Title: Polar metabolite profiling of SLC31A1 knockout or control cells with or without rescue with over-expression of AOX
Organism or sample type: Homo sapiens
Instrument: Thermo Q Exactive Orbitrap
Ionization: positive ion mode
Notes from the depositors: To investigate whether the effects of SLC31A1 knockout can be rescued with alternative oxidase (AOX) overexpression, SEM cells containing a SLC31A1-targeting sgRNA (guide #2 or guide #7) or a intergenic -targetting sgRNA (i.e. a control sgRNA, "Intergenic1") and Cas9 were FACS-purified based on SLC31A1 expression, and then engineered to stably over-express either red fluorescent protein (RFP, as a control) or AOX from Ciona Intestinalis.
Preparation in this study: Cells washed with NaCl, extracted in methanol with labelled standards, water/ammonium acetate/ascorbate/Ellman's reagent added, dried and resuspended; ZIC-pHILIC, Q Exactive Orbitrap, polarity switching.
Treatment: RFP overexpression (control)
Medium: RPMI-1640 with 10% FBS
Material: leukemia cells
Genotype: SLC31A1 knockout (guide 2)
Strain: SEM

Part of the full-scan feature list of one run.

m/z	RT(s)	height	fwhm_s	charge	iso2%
286.139	377	1.2e5	18	-	-
217.082	377	8.2e4	28	-	-
452.321	377	6.6e4	243	-	-
90.547	377	4.4e4	40	-	-
246.097	377	2.9e4	28	-	-
182.067	378	1.5e5	18	-	-
352.014	378	7.3e4	65	-	-
350.001	378	4.7e4	52	-	-
373.279	378	4.4e4	25	-	-
274.103	378	4.1e4	27	-	-
102.028	378	3.5e4	12	-	-
841.941	378	3.5e4	15	-	-
178.050	378	3.0e4	27	-	-
174.113	378	2.9e4	7	-	-
126.055	380	9.6e4	181	-	-
170.118	380	6.3e4	50	-	-
345.086	380	5.7e4	65	-	-
335.015	380	5.6e4	39	-	-
259.081	380	3.6e4	37	-	-
140.034	380	2.7e4	15	-	-
162.112	381	6.5e4	24	-	-
197.056	381	4.1e4	70	-	-
251.047	381	3.6e4	22	-	-
290.269	381	3.1e4	34	-	-
178.123	384	2.4e5	30	1	-
364.988	384	1.7e5	83	1	-
367.004	384	4.9e4	33	-	-
118.123	384	4.4e4	16	-	-
336.023	384	3.7e4	25	-	-
201.051	384	3.1e4	16	-	-
402.095	384	2.8e4	25	-	-
722.505	384	2.5e4	18	-	-
152.057	386	1.4e5	19	-	-
146.045	386	9.3e4	25	-	-
236.149	386	2.8e4	15	-	-
168.011	387	3.4e5	69	1	-
274.092	387	3.5e4	7	-	-
352.320	387	2.8e4	18	-	-
153.042	387	2.7e4	15	-	-
90.091	390	1.9e5	15	-	-
188.128	390	1.4e5	24	-	-
247.129	390	9.0e4	21	-	-
413.976	390	6.0e4	24	-	-
813.971	390	5.4e4	21	-	-
398.976	390	4.5e4	24	-	-
204.134	390	4.0e4	15	-	-
215.139	390	3.7e4	36	-	-
184.006	390	2.9e4	28	-	-
102.128	392	2.5e5	36	-	-
544.034	392	2.8e4	16	-	-
173.165	393	3.6e4	19	-	-
286.104	395	1.1e5	19	-	-
561.072	395	2.5e4	19	-	-
182.045	396	4.1e4	19	-	-
175.110	396	3.5e4	16	-	-
209.154	396	2.9e4	10	-	-
161.165	398	2.1e5	22	-	-
557.991	399	8.4e4	16	-	-
524.023	399	4.4e4	16	-	-
143.154	399	3.9e4	27	-	-
202.119	400	3.2e5	37	-	-
146.062	400	1.3e5	15	-	-
337.104	400	4.1e4	15	-	-
145.066	400	3.5e4	12	-	-
172.097	400	3.4e4	22	-	-
177.160	400	2.6e4	18	-	-
166.097	402	2.2e5	25	-	-
148.097	402	1.0e5	28	-	-
214.144	402	3.7e4	9	-	-
185.111	402	3.5e4	10	-	-
257.066	402	2.8e4	10	-	-
307.113	402	2.7e4	9	-	-
434.934	403	3.1e5	52	-	-
120.061	403	1.9e5	30	-	-
420.955	403	1.1e5	56	-	-
602.000	403	9.3e4	18	-	-
120.071	403	5.7e4	24	-	-
257.113	403	5.4e4	16	-	-
149.117	403	2.7e4	18	-	-
438.377	403	2.5e4	9	-	-
129.102	405	2.9e5	130	-	-
263.069	405	1.3e5	10	-	-
130.086	405	1.1e5	37	-	-
183.062	405	9.8e4	33	-	-
349.140	405	8.1e4	13	-	-
912.006	405	7.2e4	15	-	-
128.051	405	7.0e4	12	-	-
830.903	405	6.4e4	22	-	-
90.547	405	6.1e4	15	-	-
436.930	405	4.5e4	37	-	-
455.032	405	4.4e4	25	-	-
518.033	405	4.2e4	16	-	-
933.975	405	3.0e4	6	-	-
100.076	405	2.5e4	19	-	-
247.109	406	2.6e5	10	1	-
836.906	406	2.6e5	16	1	28
459.974	406	1.2e5	53	1	-
513.085	406	1.1e5	18	-	-
157.134	406	1.0e5	25	-	-
501.002	406	9.8e4	58	-	-
224.039	406	8.3e4	21	-	-
246.113	406	7.9e4	9	-	-
167.048	406	7.5e4	37	-	-
546.006	406	4.9e4	7	-	-
852.171	406	4.9e4	9	-	-
319.093	406	3.8e4	49	-	-
457.303	406	3.3e4	30	-	-
302.243	406	3.3e4	15	-	-
722.505	406	3.3e4	7	-	-
177.088	406	3.0e4	6	-	-
103.039	408	2.7e5	33	-	-
206.077	408	2.3e5	25	-	-
461.358	408	1.1e5	46	1	-
224.088	408	6.1e4	15	-	-
234.077	408	5.4e4	13	-	-
435.937	408	4.6e4	45	-	-
208.075	408	4.4e4	18	-	-
181.029	408	4.2e4	24	-	-
204.044	408	4.1e4	9	-	-
276.107	409	1.2e5	12	-	-
413.140	409	9.3e4	18	-	-
852.881	409	8.1e4	18	-	-
479.186	409	6.4e4	9	-	-
227.103	409	5.9e4	19	-	-
159.186	409	5.4e4	28	-	-
287.087	411	2.6e5	15	-	-
317.086	411	2.5e5	13	-	-
248.094	411	2.4e5	9	-	-
188.092	411	2.3e5	16	-	-
205.082	411	1.9e5	10	-	-
277.055	411	1.6e5	15	-	-
310.112	411	1.4e5	9	-	-
306.118	411	1.3e5	7	-	-
227.066	411	1.2e5	16	-	-
289.103	411	1.1e5	13	-	-
214.032	411	1.0e5	22	-	-
347.107	411	1.0e5	15	-	-
272.088	411	9.8e4	15	-	-
653.101	411	9.6e4	10	-	-
601.334	411	9.3e4	10	-	-
165.066	411	9.0e4	31	-	-
164.092	411	7.4e4	18	-	-
299.075	411	7.3e4	16	-	-
308.097	411	7.2e4	10	-	-
440.942	411	7.2e4	15	-	-
120.100	411	7.0e4	19	-	-
295.053	411	6.7e4	13	-	-
259.056	411	6.4e4	6	-	-
181.061	411	6.1e4	7	-	-
504.071	411	5.3e4	9	-	-
296.097	411	5.1e4	12	-	-
366.074	411	4.6e4	6	-	-
192.050	412	4.0e5	13	-	-
194.048	412	3.7e5	10	-	-
282.083	412	3.4e5	15	-	-
190.107	412	3.0e5	57	-	-
305.097	412	2.7e5	12	1	-
195.077	412	2.7e5	16	-	-
182.048	412	2.6e5	9	-	-
436.142	412	2.5e5	13	-	-
433.107	412	2.4e5	15	-	-
325.063	412	2.4e5	15	-	-
386.118	412	2.0e5	13	-	-
258.072	412	1.9e5	12	-	-
385.087	412	1.8e5	16	-	-
187.108	412	1.7e5	16	-	-
401.069	412	1.7e5	15	-	-
233.066	412	1.7e5	28	-	-
272.076	412	1.6e5	16	-	-
454.054	412	1.6e5	10	-	-
371.052	412	1.5e5	13	-	-
261.144	412	1.5e5	13	-	-
205.118	412	1.4e5	15	-	-
367.004	412	1.4e5	9	-	-
120.062	412	1.3e5	24	-	-
413.081	412	1.2e5	6	-	-
315.070	412	1.2e5	34	-	-
559.996	412	1.1e5	7	-	-
304.102	412	1.1e5	12	-	-
317.097	412	1.1e5	12	-	-
258.108	412	1.1e5	9	-	-
188.055	412	9.6e4	12	-	-
510.145	412	9.6e4	10	-	-
441.061	412	9.1e4	18	-	-
176.038	412	8.9e4	9	-	-
271.092	412	8.6e4	13	-	-
240.087	412	8.5e4	7	-	-
341.097	412	8.3e4	40	-	-
334.112	412	8.3e4	19	-	-
412.144	412	7.7e4	9	-	-
335.107	412	7.3e4	16	-	-
201.051	412	7.2e4	12	-	-
294.118	412	6.9e4	13	-	-
428.139	412	6.9e4	10	-	-
332.097	412	6.9e4	15	-	-
293.086	412	6.9e4	10	-	-
198.076	412	6.8e4	13	-	-
121.076	412	6.5e4	19	-	-
159.113	412	6.0e4	12	-	-
538.141	412	6.0e4	15	-	-
